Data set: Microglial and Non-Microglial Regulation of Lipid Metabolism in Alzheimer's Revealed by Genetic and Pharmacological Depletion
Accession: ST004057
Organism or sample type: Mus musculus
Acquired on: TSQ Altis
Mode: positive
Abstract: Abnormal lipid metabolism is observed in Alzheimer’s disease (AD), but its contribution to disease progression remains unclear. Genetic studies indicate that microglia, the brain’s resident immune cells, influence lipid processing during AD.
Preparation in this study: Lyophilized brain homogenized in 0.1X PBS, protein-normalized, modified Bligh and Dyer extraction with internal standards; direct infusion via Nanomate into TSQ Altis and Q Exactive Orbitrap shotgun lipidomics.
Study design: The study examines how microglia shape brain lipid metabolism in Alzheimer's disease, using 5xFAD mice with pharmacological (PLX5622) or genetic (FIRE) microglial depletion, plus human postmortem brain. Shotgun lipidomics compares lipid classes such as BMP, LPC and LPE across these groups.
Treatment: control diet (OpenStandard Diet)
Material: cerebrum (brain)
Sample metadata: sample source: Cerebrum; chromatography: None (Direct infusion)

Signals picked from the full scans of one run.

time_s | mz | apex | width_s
25 | 608.0 | 1.1e5 | 11
34 | 662.1 | 1.2e5 | 6
36 | 606.7 | 1.1e5 | 7
38 | 622.7 | 1.1e5 | 6
45 | 635.8 | 1.2e5 | 6
49 | 626.8 | 1.1e5 | 8
55 | 606.7 | 1.1e5 | 11
56 | 999.6 | 1.1e5 | 6
100 | 607.9 | 1.1e5 | 5
103 | 663.8 | 1.2e5 | 6
104 | 620.8 | 1.1e5 | 4
107 | 986.8 | 2.5e4 | 9
108 | 629.2 | 7.4e4 | 5
108 | 896.1 | 3.6e4 | 5
109 | 601.0 | 4.0e4 | 7
110 | 847.1 | 2.8e4 | 8
111 | 678.8 | 6.3e4 | 4
111 | 659.9 | 4.1e4 | 3
111 | 606.5 | 7.2e4 | 5
111 | 968.3 | 2.6e4 | 7
112 | 608.4 | 3.8e4 | 4
112 | 927.3 | 3.6e4 | 6
112 | 945.9 | 2.9e4 | 7
113 | 699.7 | 4.9e4 | 3
114 | 666.9 | 4.1e4 | 7
114 | 970.3 | 3.7e4 | 6
115 | 933.4 | 2.3e4 | 9
115 | 973.0 | 2.3e4 | 6
115 | 845.0 | 4.9e4 | 5
115 | 668.8 | 3.7e4 | 5
115 | 613.3 | 3.5e4 | 4
115 | 885.9 | 2.9e4 | 5
116 | 712.6 | 1.1e5 | 7
116 | 713.4 | 1.0e5 | 6
116 | 643.4 | 5.9e4 | 4
116 | 617.2 | 3.3e4 | 6
116 | 998.2 | 1.9e4 | 3
117 | 851.9 | 4.1e4 | 2
